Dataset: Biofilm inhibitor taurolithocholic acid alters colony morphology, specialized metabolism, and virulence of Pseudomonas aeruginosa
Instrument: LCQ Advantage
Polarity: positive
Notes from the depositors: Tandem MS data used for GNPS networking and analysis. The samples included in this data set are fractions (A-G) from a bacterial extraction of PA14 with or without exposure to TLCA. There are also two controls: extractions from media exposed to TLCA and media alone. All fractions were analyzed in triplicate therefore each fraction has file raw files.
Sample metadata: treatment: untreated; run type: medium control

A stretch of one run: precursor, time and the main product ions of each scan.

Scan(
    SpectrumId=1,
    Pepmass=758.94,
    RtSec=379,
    msms=[(266.79, 706), (268.85, 457), (280.75, 2306), (282.00, 1114), (282.69, 1144), (283.53, 464), (294.46, 393), (297.86, 1756), (298.55, 9545), (299.41, 2936), (312.48, 718), (342.31, 385), (354.88, 539), (358.41, 3188), (359.36, 1153), (372.47, 391), (428.71, 5231), (429.73, 2854), (502.09, 643), (502.74, 10000), (503.80, 4592), (740.71, 1615)]
)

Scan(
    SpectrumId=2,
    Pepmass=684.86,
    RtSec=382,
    msms=[(284.51, 494), (294.80, 222), (354.72, 1120), (355.70, 717), (357.88, 699), (358.65, 1810), (359.57, 706), (428.71, 10000), (429.82, 3778), (444.70, 261), (666.55, 478), (682.84, 212), (684.84, 603)]
)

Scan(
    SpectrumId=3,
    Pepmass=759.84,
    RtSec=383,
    msms=[(238.35, 449), (266.82, 566), (280.88, 1105), (282.04, 1696), (282.87, 754), (283.84, 545), (298.52, 10000), (299.67, 3211), (300.60, 1646), (354.81, 578), (355.53, 555), (358.22, 1187), (359.45, 625), (360.48, 867), (428.17, 667), (428.81, 3453), (429.64, 3240), (430.61, 515), (502.70, 6196), (503.70, 9695), (504.73, 3651), (741.44, 1710)]
)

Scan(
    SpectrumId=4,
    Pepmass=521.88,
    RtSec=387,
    msms=[(283.46, 210), (287.60, 399), (297.58, 581), (333.70, 759), (337.15, 202), (351.34, 1096), (395.51, 6318), (408.03, 205), (409.06, 721), (409.66, 10000), (476.70, 249), (521.76, 2073)]
)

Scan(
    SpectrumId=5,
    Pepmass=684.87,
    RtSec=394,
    msms=[(284.47, 300), (354.86, 586), (358.42, 1173), (359.52, 840), (370.69, 270), (428.77, 10000), (429.74, 3783), (444.74, 248), (666.72, 561), (684.76, 640)]
)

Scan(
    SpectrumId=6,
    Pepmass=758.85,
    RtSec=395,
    msms=[(266.81, 595), (280.86, 2380), (282.07, 404), (283.58, 784), (297.04, 1011), (297.80, 1176), (298.52, 9385), (299.61, 2561), (312.50, 581), (354.77, 1084), (355.76, 977), (357.89, 606), (358.50, 2311), (359.45, 806), (414.92, 456), (428.75, 7189), (429.86, 1670), (444.35, 394), (502.73, 10000), (503.77, 3378), (740.63, 906), (741.49, 400)]
)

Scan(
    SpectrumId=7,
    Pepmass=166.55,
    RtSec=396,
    msms=[(92.83, 486), (119.84, 2949), (120.75, 2131), (124.73, 283), (134.81, 1636), (138.90, 1095), (140.39, 334), (147.57, 659), (148.72, 4964), (149.53, 447), (152.48, 1606), (166.80, 10000)]
)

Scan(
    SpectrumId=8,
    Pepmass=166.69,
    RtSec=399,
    msms=[(119.81, 2041), (120.73, 1106), (122.93, 234), (124.73, 398), (134.62, 1125), (147.26, 362), (148.59, 8829), (149.51, 676), (152.39, 1308), (164.80, 703), (166.83, 10000)]
)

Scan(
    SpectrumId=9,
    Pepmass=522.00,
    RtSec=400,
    msms=[(297.63, 499), (333.63, 700), (351.45, 481), (390.64, 295), (395.49, 3958), (409.61, 10000), (521.83, 1821)]
)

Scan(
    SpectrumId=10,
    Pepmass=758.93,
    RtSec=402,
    msms=[(266.75, 760), (267.73, 295), (280.86, 1733), (282.28, 783), (284.63, 366), (297.39, 860), (298.48, 10000), (299.52, 2461), (312.47, 887), (354.84, 763), (358.40, 2609), (359.51, 1317), (372.26, 300), (414.72, 333), (428.74, 4882), (429.73, 1671), (502.72, 7998), (503.76, 3981), (740.66, 1369), (741.36, 333), (756.89, 580), (758.88, 706)]
)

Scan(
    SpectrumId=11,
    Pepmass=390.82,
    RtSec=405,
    msms=[(112.60, 383), (148.86, 10000), (166.66, 4221), (259.39, 420), (260.37, 1978), (278.64, 7021)]
)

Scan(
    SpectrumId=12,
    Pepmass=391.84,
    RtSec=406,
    msms=[(112.56, 807), (148.89, 8032), (166.66, 2605), (258.46, 287), (259.07, 277), (259.94, 3110), (260.57, 3347), (278.63, 10000)]
)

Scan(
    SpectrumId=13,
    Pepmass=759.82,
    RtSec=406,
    msms=[(266.73, 1154), (280.89, 2012), (281.98, 1301), (282.82, 1197), (297.87, 1050), (298.53, 9498), (299.52, 6603), (300.53, 3273), (354.81, 930), (355.87, 1362), (357.81, 438), (358.57, 1512), (359.45, 1010), (428.81, 4206), (429.79, 6981), (430.72, 2020), (502.69, 6914), (503.65, 10000), (504.70, 3388), (740.33, 448), (741.56, 1691), (759.77, 827)]
)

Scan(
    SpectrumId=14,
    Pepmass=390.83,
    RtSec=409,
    msms=[(112.55, 505), (148.85, 10000), (166.66, 4475), (180.64, 231), (259.40, 388), (260.38, 1826), (277.95, 338), (278.62, 8911)]
)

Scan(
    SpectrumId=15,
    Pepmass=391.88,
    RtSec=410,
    msms=[(111.88, 233), (112.52, 404), (148.86, 6616), (166.66, 2834), (259.41, 590), (260.39, 5220), (277.69, 591), (278.63, 10000)]
)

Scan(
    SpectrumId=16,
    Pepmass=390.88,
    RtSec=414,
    msms=[(112.32, 722), (148.87, 10000), (166.64, 5234), (260.34, 2229), (278.61, 8242)]
)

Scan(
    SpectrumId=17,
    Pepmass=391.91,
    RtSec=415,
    msms=[(112.52, 265), (148.85, 6777), (149.80, 258), (166.65, 2512), (258.71, 343), (260.34, 5220), (278.65, 10000), (279.72, 207), (358.84, 396)]
)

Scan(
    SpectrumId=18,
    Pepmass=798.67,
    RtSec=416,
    msms=[(293.28, 2661), (356.90, 10000), (456.25, 3271), (511.68, 3171), (687.01, 2862), (746.73, 4167), (766.02, 5467), (781.15, 578)]
)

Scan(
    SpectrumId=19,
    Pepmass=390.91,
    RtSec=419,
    msms=[(148.84, 10000), (166.62, 5933), (180.65, 200), (258.93, 277), (259.65, 305), (260.39, 2484), (277.76, 259), (278.62, 8057)]
)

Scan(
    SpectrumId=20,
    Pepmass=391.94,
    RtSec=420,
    msms=[(112.55, 668), (148.88, 7441), (166.63, 2993), (258.36, 219), (259.54, 1012), (260.42, 5547), (278.63, 10000), (279.68, 280)]
)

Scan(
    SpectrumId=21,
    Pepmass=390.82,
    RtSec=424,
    msms=[(112.61, 530), (148.85, 10000), (166.63, 5796), (259.84, 716), (260.46, 1863), (278.62, 8267)]
)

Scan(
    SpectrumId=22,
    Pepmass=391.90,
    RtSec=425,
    msms=[(112.59, 877), (148.88, 7671), (149.85, 248), (166.60, 2966), (167.53, 266), (258.62, 256), (259.64, 841), (260.40, 6055), (261.32, 204), (277.84, 246), (278.66, 10000), (279.65, 417)]
)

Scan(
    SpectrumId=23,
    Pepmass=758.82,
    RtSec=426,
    msms=[(280.86, 1627), (281.64, 763), (282.54, 407), (297.89, 1164), (298.51, 8965), (299.49, 1886), (342.78, 279), (354.79, 2208), (358.31, 1695), (359.55, 850), (372.92, 212), (414.75, 461), (428.81, 6136), (429.75, 2021), (445.81, 518), (489.02, 301), (502.04, 758), (502.78, 10000), (503.73, 1751), (518.85, 331), (740.43, 1313), (757.08, 386)]
)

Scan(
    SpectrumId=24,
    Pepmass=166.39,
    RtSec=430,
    msms=[(69.90, 260), (84.81, 406), (92.90, 552), (104.78, 604), (106.77, 643), (119.81, 6112), (120.69, 3606), (122.78, 404), (124.81, 638), (133.62, 918), (134.59, 1691), (137.65, 1053), (138.84, 743), (148.70, 10000), (149.98, 386), (152.49, 2327)]
)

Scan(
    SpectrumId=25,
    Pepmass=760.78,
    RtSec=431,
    msms=[(266.64, 1587), (280.93, 1980), (282.10, 1290), (282.95, 1380), (283.70, 669), (298.38, 8413), (299.68, 5365), (300.52, 5053), (358.35, 1340), (359.46, 1047), (360.52, 1382), (370.73, 578), (415.04, 531), (416.89, 642), (428.70, 2161), (429.73, 1346), (430.77, 4160), (502.65, 3255), (503.78, 4280), (504.75, 10000), (505.77, 906), (742.50, 3036)]
)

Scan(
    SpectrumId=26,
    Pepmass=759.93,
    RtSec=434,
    msms=[(266.79, 506), (280.84, 913), (281.79, 810), (282.74, 1008), (284.58, 476), (298.45, 10000), (299.54, 3752), (300.43, 1103), (354.80, 769), (356.68, 571), (358.50, 1363), (359.48, 910), (360.44, 581), (428.74, 2772), (429.78, 3419), (430.82, 1006), (502.80, 5049), (503.76, 6628), (504.68, 3567), (519.24, 475), (741.50, 1787), (759.92, 925)]
)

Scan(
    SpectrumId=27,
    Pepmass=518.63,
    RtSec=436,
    msms=[(202.91, 1326), (229.59, 1335), (266.64, 1063), (279.09, 1007), (298.44, 10000), (347.61, 1635), (357.85, 726), (361.68, 2527), (362.41, 1763), (391.49, 732), (405.65, 720), (406.64, 2128), (423.22, 1664), (448.93, 2556), (450.92, 1642), (460.87, 797), (482.32, 1267), (486.25, 2184), (499.49, 1251), (502.72, 4829), (503.71, 1367), (518.91, 3066)]
)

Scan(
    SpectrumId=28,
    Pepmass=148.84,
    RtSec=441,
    msms=[(72.71, 375), (78.92, 155), (106.92, 353), (116.63, 475), (120.49, 154), (129.91, 157), (130.57, 454), (134.33, 255), (139.77, 144), (147.08, 421), (148.81, 10000)]
)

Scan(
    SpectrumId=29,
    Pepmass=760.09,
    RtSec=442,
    msms=[(267.91, 654), (268.79, 718), (280.84, 2056), (281.88, 1536), (282.72, 1583), (284.36, 1532), (298.47, 10000), (299.48, 6760), (300.48, 3192), (356.68, 576), (358.26, 1296), (359.52, 946), (360.54, 986), (415.88, 533), (428.77, 4340), (429.73, 5286), (430.73, 3563), (502.78, 6707), (503.75, 7784), (504.75, 6288), (741.55, 921), (759.86, 1727)]
)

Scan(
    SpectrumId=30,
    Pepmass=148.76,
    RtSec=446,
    msms=[(72.87, 203), (86.60, 128), (99.83, 180), (107.14, 147), (110.49, 207), (116.55, 875), (120.77, 779), (129.75, 224), (130.70, 1403), (131.46, 164), (134.60, 170), (148.80, 10000)]
)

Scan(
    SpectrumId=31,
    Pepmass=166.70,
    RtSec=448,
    msms=[(60.76, 349), (94.47, 346), (104.70, 517), (108.73, 634), (120.04, 150), (120.93, 800), (123.02, 1124), (124.02, 269), (124.85, 137), (134.55, 873), (136.79, 336), (138.65, 1540), (148.69, 6720), (149.56, 634), (152.43, 1922), (164.18, 341), (166.79, 10000)]
)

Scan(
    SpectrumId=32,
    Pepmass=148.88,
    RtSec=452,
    msms=[(86.71, 268), (101.61, 126), (104.77, 487), (116.55, 595), (130.44, 859), (134.37, 391), (135.35, 102), (148.80, 10000)]
)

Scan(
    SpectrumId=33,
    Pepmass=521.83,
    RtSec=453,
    msms=[(287.75, 328), (297.51, 606), (333.62, 480), (350.41, 659), (351.29, 869), (394.89, 485), (395.52, 4614), (409.55, 10000), (432.50, 202), (521.82, 1041)]
)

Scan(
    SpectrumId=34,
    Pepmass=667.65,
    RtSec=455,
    msms=[(423.68, 6070), (490.91, 10000)]
)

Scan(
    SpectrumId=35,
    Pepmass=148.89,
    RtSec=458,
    msms=[(93.85, 106), (104.77, 203), (114.65, 254), (116.16, 167), (117.24, 367), (130.41, 556), (131.06, 159), (134.41, 634), (148.84, 10000)]
)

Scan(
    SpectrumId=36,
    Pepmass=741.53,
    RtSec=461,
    msms=[(512.85, 870), (584.03, 729), (620.55, 870), (623.14, 351), (657.96, 2727), (685.21, 455), (697.39, 2242), (708.81, 567), (724.84, 1661), (741.38, 10000)]
)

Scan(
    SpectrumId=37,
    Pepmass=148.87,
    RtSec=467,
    msms=[(72.84, 126), (85.75, 197), (116.33, 591), (116.96, 153), (117.87, 73), (120.52, 115), (130.67, 358), (132.72, 247), (135.51, 106), (147.06, 63), (148.86, 10000)]
)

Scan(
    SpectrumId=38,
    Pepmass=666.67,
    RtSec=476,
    msms=[(439.96, 5820), (476.83, 10000), (506.70, 542), (508.16, 7031), (540.51, 3728), (553.32, 2305), (555.17, 6304), (562.04, 7212), (629.30, 681), (657.49, 5073), (667.05, 2098)]
)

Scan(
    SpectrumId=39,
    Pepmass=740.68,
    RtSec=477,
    msms=[(328.78, 5393), (349.79, 10000), (480.80, 3906), (497.09, 1345), (512.21, 1530), (560.15, 4455), (658.78, 1779), (671.70, 8388), (695.35, 4400), (704.00, 3618), (723.06, 1242)]
)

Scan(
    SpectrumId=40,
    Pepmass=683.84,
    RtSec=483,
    msms=[(354.71, 1658), (358.38, 3220), (428.73, 10000), (444.55, 310), (683.77, 1282)]
)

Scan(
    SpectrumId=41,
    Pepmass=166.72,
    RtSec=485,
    msms=[(81.02, 574), (92.75, 566), (96.56, 1761), (98.73, 535), (104.82, 2394), (120.70, 953), (134.58, 1943), (138.86, 2268), (148.72, 6496), (149.70, 459), (150.53, 530), (152.37, 3466), (166.77, 10000)]
)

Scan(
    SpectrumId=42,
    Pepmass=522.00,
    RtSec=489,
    msms=[(166.83, 214), (221.62, 331), (296.84, 303), (297.61, 514), (300.36, 221), (331.56, 406), (333.09, 351), (333.80, 409), (350.55, 659), (351.32, 1271), (377.46, 245), (381.61, 498), (395.56, 6733), (408.77, 403), (409.61, 10000), (470.08, 391), (478.57, 609), (505.20, 273), (521.80, 2272)]
)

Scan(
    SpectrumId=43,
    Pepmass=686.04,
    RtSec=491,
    msms=[(354.78, 961), (355.78, 770), (356.79, 975), (358.46, 2231), (359.51, 1330), (360.49, 1383), (428.80, 5017), (429.79, 5476), (430.75, 10000), (444.59, 234), (446.46, 631), (651.95, 213), (667.60, 714), (685.86, 2335)]
)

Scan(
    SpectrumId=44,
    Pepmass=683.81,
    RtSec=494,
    msms=[(284.64, 257), (298.51, 263), (354.77, 1331), (357.70, 539), (358.44, 2522), (428.73, 10000), (444.63, 305), (460.49, 204), (683.88, 614)]
)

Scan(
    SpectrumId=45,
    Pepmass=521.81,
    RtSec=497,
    msms=[(297.01, 237), (297.65, 349), (298.53, 305), (300.77, 323), (301.51, 223), (333.53, 547), (351.24, 1763), (381.53, 297), (393.39, 227), (394.81, 400), (395.58, 6450), (408.86, 604), (409.64, 10000), (424.64, 223), (504.10, 240), (521.92, 1015)]
)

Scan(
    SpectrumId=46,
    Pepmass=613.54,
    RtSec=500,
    msms=[(239.58, 5462), (300.83, 3702), (354.44, 4519), (355.69, 6169), (356.86, 2915), (357.87, 7992), (375.56, 2385), (386.44, 652), (418.18, 958), (429.69, 10000), (537.50, 7038), (550.94, 3213), (575.28, 4019)]
)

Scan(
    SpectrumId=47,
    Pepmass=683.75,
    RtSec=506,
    msms=[(238.47, 243), (268.77, 219), (284.69, 256), (298.58, 270), (325.06, 271), (340.79, 318), (354.75, 1244), (358.43, 2430), (428.70, 10000), (444.67, 401), (683.84, 453)]
)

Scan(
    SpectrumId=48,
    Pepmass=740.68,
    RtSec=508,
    msms=[(430.60, 1709), (538.06, 802), (582.22, 792), (667.90, 6486), (678.40, 537), (724.37, 2133), (741.01, 10000)]
)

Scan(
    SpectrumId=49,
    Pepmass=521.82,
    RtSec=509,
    msms=[(221.54, 202), (239.31, 282), (297.19, 208), (297.95, 434), (299.21, 221), (301.34, 298), (333.46, 913), (336.65, 201), (350.45, 303), (351.15, 1011), (394.97, 464), (395.58, 5039), (409.67, 10000), (502.91, 249), (504.85, 302), (521.83, 1293)]
)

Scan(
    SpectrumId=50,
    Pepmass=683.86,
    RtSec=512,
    msms=[(224.59, 249), (284.52, 266), (298.53, 435), (340.74, 255), (342.51, 203), (354.77, 1315), (357.85, 846), (358.46, 2437), (428.76, 10000), (683.78, 912)]
)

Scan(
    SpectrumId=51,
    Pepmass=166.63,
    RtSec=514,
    msms=[(74.89, 929), (94.71, 183), (96.80, 270), (104.69, 817), (108.82, 326), (119.79, 1322), (120.93, 1989), (122.67, 511), (123.90, 255), (133.60, 216), (138.75, 999), (148.72, 5089), (149.74, 753), (152.67, 193), (165.06, 590), (166.85, 10000)]
)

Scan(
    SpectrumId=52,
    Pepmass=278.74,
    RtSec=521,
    msms=[(100.79, 645), (112.66, 753), (115.85, 879), (148.86, 3594), (149.46, 611), (150.57, 1582), (165.63, 751), (166.66, 5259), (180.30, 818), (203.73, 1731), (204.53, 10000), (233.74, 496), (236.39, 1371), (252.66, 880), (259.71, 1854), (260.70, 2827), (262.02, 684), (263.05, 1385), (263.91, 1733), (270.36, 4121), (273.51, 602), (278.86, 7764)]
)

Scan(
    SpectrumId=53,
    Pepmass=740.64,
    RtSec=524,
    msms=[(355.93, 1715), (511.93, 10000), (538.93, 5872), (577.50, 4856), (582.09, 5205), (626.74, 5694), (679.16, 2945), (706.60, 5038), (723.83, 6391)]
)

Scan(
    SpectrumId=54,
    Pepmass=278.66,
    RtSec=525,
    msms=[(110.68, 545), (148.82, 2593), (151.98, 912), (163.11, 724), (166.54, 6001), (202.67, 659), (203.92, 3098), (204.53, 10000), (210.05, 963), (221.93, 571), (231.60, 648), (232.50, 1514), (233.17, 1114), (234.77, 1492), (249.21, 1398), (250.52, 2251), (259.84, 1160), (260.63, 2126), (261.90, 916), (263.70, 1395), (269.15, 1829), (278.91, 8740)]
)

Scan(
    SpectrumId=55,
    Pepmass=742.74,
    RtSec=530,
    msms=[(557.65, 3617), (602.25, 379), (646.57, 2508), (669.73, 4897), (677.33, 1037), (727.99, 647), (734.37, 1757), (742.74, 10000)]
)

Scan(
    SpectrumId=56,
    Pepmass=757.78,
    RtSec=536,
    msms=[(263.98, 340), (266.85, 716), (280.89, 1469), (282.37, 859), (297.69, 836), (298.42, 10000), (342.00, 351), (342.67, 271), (354.84, 492), (358.38, 2573), (414.55, 680), (428.65, 3364), (462.62, 255), (501.66, 268), (502.70, 5840), (613.51, 224), (729.73, 502), (740.59, 410), (757.49, 520), (758.16, 412)]
)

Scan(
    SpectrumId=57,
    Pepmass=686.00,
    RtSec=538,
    msms=[(284.60, 688), (354.66, 1038), (355.98, 537), (356.88, 762), (357.91, 531), (358.54, 1972), (359.58, 1292), (360.48, 1323), (428.78, 6800), (429.77, 8177), (430.74, 10000), (445.90, 321), (446.69, 296), (447.54, 382), (641.97, 262), (667.49, 702), (685.82, 2809)]
)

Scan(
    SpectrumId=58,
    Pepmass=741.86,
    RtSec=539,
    msms=[(511.69, 1366), (529.51, 4460), (563.51, 1990), (572.21, 1070), (582.28, 2633), (620.75, 1383), (630.31, 3805), (645.47, 4582), (668.77, 10000), (674.61, 3169), (680.31, 1763), (692.04, 4752), (695.93, 7200), (697.55, 2443), (706.09, 1571), (711.42, 813), (722.48, 2075), (741.84, 8151)]
)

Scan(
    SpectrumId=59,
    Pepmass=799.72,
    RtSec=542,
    msms=[(425.30, 2066), (446.46, 2579), (584.99, 4940), (590.02, 553), (610.26, 5020), (636.70, 2706), (683.60, 4793), (689.07, 1658), (739.05, 5565), (739.85, 3536), (742.43, 6337), (780.57, 4021), (783.20, 8155), (798.09, 1658), (800.03, 10000)]
)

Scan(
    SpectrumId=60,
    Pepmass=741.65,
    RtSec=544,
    msms=[(374.43, 1502), (382.75, 1157), (386.92, 400), (466.81, 824), (497.03, 929), (513.39, 287), (527.27, 995), (529.06, 595), (532.61, 537), (535.20, 647), (594.72, 2307), (610.78, 5566), (620.07, 8520), (687.52, 760), (706.71, 334), (727.16, 1104), (735.83, 1708), (742.04, 10000)]
)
